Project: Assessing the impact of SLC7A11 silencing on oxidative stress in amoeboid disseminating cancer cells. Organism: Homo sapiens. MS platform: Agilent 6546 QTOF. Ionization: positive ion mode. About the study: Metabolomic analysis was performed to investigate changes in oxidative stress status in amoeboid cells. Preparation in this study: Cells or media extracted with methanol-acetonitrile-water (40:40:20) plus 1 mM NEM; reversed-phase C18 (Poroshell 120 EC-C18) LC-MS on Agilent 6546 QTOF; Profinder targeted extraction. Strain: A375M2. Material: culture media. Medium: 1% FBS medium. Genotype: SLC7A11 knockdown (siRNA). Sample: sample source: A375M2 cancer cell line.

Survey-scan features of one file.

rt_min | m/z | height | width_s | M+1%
11.01 | 410.067 | 7.4e3 | 4 | -
11.01 | 128.069 | 6.6e3 | 13 | -
11.01 | 184.040 | 6.4e3 | 4 | -
11.03 | 537.145 | 1.8e4 | 6 | -
11.03 | 497.153 | 7.7e3 | 5 | -
11.06 | 708.211 | 1.9e4 | 15 | 37
11.06 | 304.208 | 1.4e4 | 4 | -
11.08 | 307.096 | 6.3e3 | 12 | -
11.10 | 158.959 | 1.4e4 | 17 | -
11.11 | 118.919 | 1.9e4 | 15 | -
11.11 | 841.237 | 1.3e4 | 7 | -
11.11 | 408.114 | 1.3e4 | 6 | -
11.11 | 386.133 | 1.2e4 | 5 | -
11.11 | 181.094 | 8.4e3 | 5 | -
11.13 | 440.143 | 1.8e4 | 10 | 31
11.13 | 456.174 | 1.5e4 | 5 | -
11.13 | 456.122 | 1.0e4 | 10 | -
11.13 | 478.157 | 8.8e3 | 4 | -
11.13 | 841.033 | 8.4e3 | 7 | -
11.13 | 431.140 | 8.4e3 | 9 | -
11.13 | 840.835 | 6.1e3 | 5 | -
11.13 | 1050.784 | 5.9e3 | 7 | 180
11.15 | 336.187 | 2.8e4 | 5 | -
11.15 | 1051.296 | 1.4e4 | 7 | -
11.15 | 841.434 | 1.2e4 | 7 | -
11.15 | 212.035 | 1.1e4 | 14 | -
11.15 | 841.634 | 9.8e3 | 6 | -
11.15 | 470.095 | 8.3e3 | 9 | -
11.15 | 561.183 | 7.6e3 | 21 | -
11.15 | 1056.781 | 7.2e3 | 6 | -
11.15 | 1056.535 | 6.6e3 | 6 | -
11.15 | 176.969 | 6.5e3 | 13 | -
11.15 | 841.044 | 6.4e3 | 5 | -
11.15 | 149.986 | 6.3e3 | 10 | -
11.15 | 646.050 | 6.1e3 | 8 | -
11.16 | 290.070 | 2.8e4 | 10 | -
11.16 | 337.078 | 2.4e4 | 6 | -
11.16 | 273.163 | 2.1e4 | 9 | -
11.16 | 1051.044 | 1.0e4 | 8 | 111
11.16 | 311.141 | 7.6e3 | 5 | -
11.16 | 462.124 | 7.0e3 | 9 | -
11.18 | 214.915 | 3.8e4 | 16 | -
11.18 | 196.905 | 3.4e4 | 16 | -
11.18 | 102.924 | 9.9e3 | 14 | -
11.18 | 198.950 | 9.4e3 | 16 | -
11.18 | 568.967 | 8.7e3 | 12 | -
11.18 | 116.940 | 8.0e3 | 15 | -
11.20 | 399.022 | 1.4e4 | 10 | -
11.20 | 261.018 | 1.1e4 | 17 | -
11.20 | 889.232 | 8.9e3 | 12 | 70
11.20 | 119.917 | 6.9e3 | 11 | -
11.21 | 197.006 | 2.9e4 | 11 | 23
11.21 | 273.087 | 2.9e4 | 11 | -
11.21 | 393.006 | 2.0e4 | 13 | 37
11.21 | 377.040 | 1.5e4 | 11 | 31
11.21 | 274.094 | 1.4e4 | 11 | -
11.21 | 866.444 | 7.0e3 | 4 | -
11.21 | 1082.555 | 6.3e3 | 5 | -
11.23 | 318.138 | 3.2e4 | 5 | -
11.23 | 304.208 | 1.2e4 | 5 | -
11.23 | 374.032 | 9.8e3 | 7 | -
11.23 | 236.897 | 7.5e3 | 12 | -
11.23 | 901.591 | 6.3e3 | 6 | -
11.25 | 120.079 | 9.1e3 | 7 | -
11.25 | 966.274 | 8.7e3 | 4 | -
11.25 | 965.916 | 8.1e3 | 6 | -
11.25 | 901.793 | 7.3e3 | 6 | -
11.25 | 901.728 | 6.4e3 | 5 | -
11.25 | 904.660 | 6.2e3 | 5 | -
11.25 | 845.426 | 6.2e3 | 8 | -
11.26 | 353.086 | 1.9e4 | 7 | -
11.26 | 352.128 | 1.1e4 | 4 | -
11.26 | 606.251 | 7.8e3 | 5 | -
11.26 | 966.132 | 7.0e3 | 5 | -
11.28 | 231.146 | 3.9e4 | 5 | -
11.28 | 112.020 | 2.6e4 | 5 | -
11.28 | 374.110 | 2.1e4 | 5 | -
11.28 | 567.020 | 1.6e4 | 5 | -
11.28 | 103.053 | 1.4e4 | 6 | -
11.28 | 176.068 | 1.4e4 | 5 | -
11.28 | 176.092 | 1.3e4 | 5 | -
11.28 | 192.045 | 1.2e4 | 5 | -
11.28 | 273.051 | 1.2e4 | 4 | -
11.28 | 213.097 | 1.1e4 | 4 | -
11.28 | 139.085 | 1.1e4 | 5 | -
11.28 | 397.075 | 1.0e4 | 4 | -
11.28 | 966.056 | 9.3e3 | 5 | -
11.28 | 287.115 | 7.8e3 | 4 | -
11.28 | 329.059 | 6.9e3 | 4 | -
11.28 | 523.032 | 6.3e3 | 4 | -
11.28 | 549.108 | 6.0e3 | 6 | -
11.30 | 189.067 | 4.6e4 | 6 | -
11.30 | 116.069 | 4.5e4 | 6 | -
11.30 | 705.216 | 4.2e4 | 4 | 40
11.30 | 220.040 | 3.0e4 | 5 | -
11.30 | 257.087 | 2.8e4 | 5 | -
11.30 | 235.105 | 2.5e4 | 6 | -
11.30 | 104.051 | 2.4e4 | 5 | -
11.30 | 292.096 | 2.2e4 | 6 | -
11.30 | 203.079 | 2.2e4 | 5 | -
